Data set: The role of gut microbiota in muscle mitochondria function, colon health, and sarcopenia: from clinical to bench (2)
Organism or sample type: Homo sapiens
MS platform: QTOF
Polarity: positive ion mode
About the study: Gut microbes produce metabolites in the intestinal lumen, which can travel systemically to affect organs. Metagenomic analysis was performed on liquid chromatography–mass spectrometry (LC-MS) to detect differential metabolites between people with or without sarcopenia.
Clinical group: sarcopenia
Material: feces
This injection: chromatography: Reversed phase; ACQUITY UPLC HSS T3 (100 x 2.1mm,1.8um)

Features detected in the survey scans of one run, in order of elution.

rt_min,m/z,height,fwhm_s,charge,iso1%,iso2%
11.11,422.268,5.8e2,3,-,-,-
11.12,499.339,1.7e3,5,1,33,-
11.12,629.499,3.6e2,9,-,-,-
11.13,459.346,1.9e3,6,1,30,-
11.14,445.378,1.2e3,4,1,27,-
11.14,342.279,9.6e2,3,-,-,-
11.14,467.361,8.6e2,3,-,-,-
11.14,589.428,5.1e2,9,-,-,-
11.15,323.294,8.0e2,4,-,-,-
11.15,419.255,3.6e2,5,-,-,-
11.16,545.402,5.6e2,11,-,-,-
11.16,321.279,5.6e2,4,-,-,-
11.16,107.966,2.3e2,5,-,-,-
11.18,563.264,6.3e2,4,-,-,-
11.19,501.375,9.0e2,12,-,-,-
11.19,158.964,3.5e2,15,-,-,-
11.19,628.498,1.1e3,11,-,-,-
11.19,417.299,3.3e2,6,-,-,-
11.20,453.397,5.1e2,11,-,-,-
11.20,394.353,4.4e2,26,-,-,-
11.20,195.122,4.0e2,12,-,-,-
11.21,239.148,3.4e2,9,-,-,-
11.21,87.044,3.2e2,4,-,-,-
11.21,339.288,2.6e2,2,-,-,-
11.22,584.472,1.7e3,10,1,33,-
11.22,541.450,5.7e2,12,-,-,-
11.23,608.285,1.4e3,3,1,36,-
11.23,535.270,7.8e2,3,-,-,-
11.23,552.271,6.5e2,3,-,-,-
11.23,553.279,6.4e2,3,-,-,-
11.23,569.274,5.0e2,3,-,-,-
11.23,151.096,3.4e2,5,-,-,-
11.25,540.446,2.0e3,11,-,-,-
11.25,314.245,6.1e2,3,-,-,-
11.25,583.518,4.6e2,2,-,-,-
11.25,483.380,3.1e2,4,-,-,-
11.26,600.416,1.2e3,6,-,-,-
11.27,518.289,4.1e2,3,-,-,-
11.27,599.408,3.6e2,3,-,-,-
11.27,600.466,2.9e2,7,-,-,-
11.28,295.264,4.6e2,4,-,-,-
11.28,355.284,4.3e2,3,-,-,-
11.28,278.256,5.8e2,8,-,-,-
11.30,457.349,1.4e3,11,-,-,-
11.30,341.305,3.4e2,2,-,-,-
11.30,107.967,2.2e2,2,-,-,-
11.31,408.368,1.3e3,11,-,-,-
11.31,413.324,8.8e2,10,-,-,-
11.33,429.335,7.3e2,7,-,-,-
11.33,369.297,3.3e2,8,-,-,-
11.33,441.299,3.7e2,11,-,-,-
11.34,443.343,5.4e2,15,-,-,-
11.34,364.342,4.8e2,10,-,-,-
11.35,335.255,5.2e2,2,-,-,-
11.36,313.274,4.5e2,4,-,-,-
11.37,584.421,5.3e2,4,-,-,-
11.38,87.044,5.5e2,12,-,-,-
11.38,185.115,7.4e2,9,-,-,-
11.38,435.271,2.4e2,2,-,-,-
11.39,227.126,1.3e3,11,-,-,-
11.39,424.284,5.1e2,3,-,-,-
11.43,366.276,6.2e2,3,-,-,-
11.43,450.299,8.3e2,4,-,-,-
11.43,529.888,3.2e2,7,-,-,-
11.44,303.268,6.6e2,8,-,-,-
11.45,403.281,1.7e3,4,1,23,-
11.46,328.321,5.6e2,3,-,-,-
11.46,461.361,3.3e2,5,-,-,-
11.47,426.309,5.9e2,9,-,-,-
11.47,592.266,4.4e2,4,-,-,-
11.47,107.966,3.8e2,6,-,-,-
11.48,411.361,5.1e2,3,-,-,-
11.48,459.346,3.4e2,10,-,-,-
11.49,318.279,1.6e3,3,1,24,-
11.50,575.466,3.5e2,10,-,-,-
11.52,417.336,3.9e2,9,-,-,-
11.53,425.305,1.3e3,7,-,-,-
11.53,279.232,5.0e2,12,-,-,-
11.53,512.414,3.0e2,10,-,-,-
11.54,306.279,6.3e2,5,-,-,-
11.54,501.334,3.4e2,2,-,-,-
11.55,165.091,1.9e3,5,-,-,-
11.55,801.441,1.5e3,7,1,44,-
11.55,597.448,5.2e2,10,-,-,-
11.55,205.122,3.6e2,2,-,-,-
11.56,447.287,1.4e3,4,-,-,-
11.56,457.340,4.2e2,6,-,-,-
11.57,354.276,8.2e2,4,-,-,-
11.58,663.453,3.7e2,48,-,-,-
11.58,556.440,3.1e2,4,-,-,-
11.58,338.341,1.9e3,5,1,20,-
11.59,415.320,1.3e3,8,1,30,-
11.59,418.342,4.5e2,4,-,-,-
11.59,658.508,2.6e2,6,-,-,-
11.60,455.314,1.8e3,6,1,36,-
11.60,399.319,2.5e2,3,-,-,-
11.61,227.126,7.6e2,5,-,-,-
11.61,185.115,3.9e2,2,-,-,-
11.62,459.394,5.5e2,3,-,-,-
11.62,381.297,3.4e2,5,-,-,-
11.63,447.306,1.7e3,5,1,28,-
11.63,341.305,1.1e3,4,-,-,-
11.63,481.375,3.5e2,2,-,-,-
11.66,316.261,7.9e2,3,-,-,-
11.67,379.282,4.7e2,2,-,-,-
11.68,395.313,5.5e2,3,-,-,-
11.69,667.612,8.6e2,3,1,42,-
11.70,356.292,1.2e3,4,-,-,-
11.70,611.463,8.4e2,25,1,36,-
11.70,597.447,2.7e2,4,-,-,-
11.71,685.433,3.0e2,3,-,-,-
11.73,457.348,3.8e2,27,-,-,-
11.73,501.364,3.6e2,5,-,-,-
11.73,469.328,1.0e3,6,1,36,-
11.74,445.292,1.5e3,3,1,24,-
11.74,366.276,1.2e3,4,-,-,-
11.75,426.300,1.2e3,3,-,-,-
11.75,448.282,6.3e2,4,-,-,-
11.75,440.336,4.4e2,2,-,-,-
11.75,416.349,3.9e2,4,-,-,-
11.76,394.366,6.2e2,3,-,-,-
11.76,429.334,4.7e2,3,-,-,-
11.76,413.337,4.1e2,4,-,-,-
11.76,441.338,3.5e2,4,-,-,-
11.76,107.966,2.8e2,5,-,-,-
11.78,165.091,3.4e2,4,-,-,-
11.78,496.421,3.1e2,3,-,-,-
11.79,413.377,7.0e2,5,-,-,-
11.81,421.292,3.1e2,2,-,-,-
11.82,405.297,8.3e2,4,-,-,-
11.82,483.344,1.0e3,4,1,45,-
11.83,443.349,1.1e3,7,1,30,-
11.85,606.507,2.7e2,6,-,-,-
11.85,612.465,2.6e2,3,-,-,-
11.87,320.295,1.6e3,4,1,30,-
11.91,496.420,3.0e2,6,-,-,-
11.92,411.362,6.7e2,5,-,-,-
11.92,658.508,2.5e2,4,-,-,-
11.97,540.446,2.7e2,5,-,-,-
12.01,695.521,8.4e2,7,1,45,-
12.01,429.335,6.3e2,8,-,-,-
12.02,535.270,5.7e2,4,-,-,-
12.02,673.538,4.3e2,9,-,-,-
12.04,529.889,1.2e3,4,1,32,-
12.04,101.071,5.8e2,3,-,-,-
12.04,158.964,4.1e2,17,-,-,-
12.06,570.916,6.9e2,4,-,-,-
12.06,130.159,5.3e2,8,-,-,-
12.06,229.141,3.6e2,4,-,-,-
12.06,399.307,2.9e2,3,-,-,-
12.07,469.328,1.5e3,5,1,34,-
12.07,107.967,1.5e3,3,-,-,-
12.07,354.277,7.4e2,3,-,-,-
12.07,342.276,3.7e2,2,-,-,-
12.07,80.948,8.5e2,3,-,-,-
12.08,244.954,6.5e2,2,-,-,-
12.08,485.360,5.5e2,6,-,-,-
12.08,184.889,5.2e2,2,-,-,-
12.11,202.969,1.3e3,2,-,-,-
12.12,247.004,1.9e3,2,-,-,-
12.12,368.292,1.0e3,5,-,-,-
12.12,278.955,6.8e2,2,-,-,-
12.13,404.993,1.3e3,2,-,-,-
12.13,82.998,1.1e3,2,-,-,-
12.13,125.026,6.6e2,2,-,-,-
12.13,126.021,5.4e2,2,-,-,-
12.13,165.050,4.9e2,2,-,-,-
12.13,436.944,4.9e2,12,-,-,-
12.14,282.013,1.3e3,2,-,-,-
12.14,480.979,9.6e2,2,-,-,-
12.14,141.040,7.8e2,2,-,-,-
12.14,578.958,7.5e2,10,-,-,-
12.15,398.976,1.9e3,3,-,-,-
12.15,556.964,1.2e3,3,-,-,-
12.15,354.941,6.9e2,9,-,-,-
12.15,457.283,4.8e2,5,-,-,-
12.15,342.960,4.2e2,7,-,-,-
12.16,345.054,4.6e2,4,-,-,-
12.17,260.957,1.6e3,5,-,-,-
12.17,654.944,1.5e3,4,-,-,-
12.17,576.934,4.6e2,2,-,-,-
12.17,200.022,3.9e2,6,-,-,-
12.17,730.930,1.6e3,3,-,-,-
12.17,158.997,1.5e3,8,-,-,-
12.17,315.007,1.4e3,5,-,-,-
12.17,432.926,1.3e3,4,-,-,-
12.17,276.933,1.0e3,6,-,-,-
12.17,418.946,8.5e2,4,-,-,-
12.17,187.064,8.5e2,8,-,-,-
12.17,590.914,7.4e2,3,-,-,-
12.17,175.028,6.4e2,11,-,-,-
12.17,374.938,5.9e2,12,-,-,-
12.17,812.932,4.7e2,3,-,-,-
12.17,532.926,4.5e2,5,-,-,-
12.17,888.917,4.5e2,2,-,-,-
12.17,592.910,4.2e2,2,-,-,-
12.18,159.970,1.3e3,8,-,-,-
12.18,102.969,7.6e2,10,-,-,-
12.18,315.963,7.2e2,5,-,-,-
12.18,199.001,6.5e2,7,-,-,-
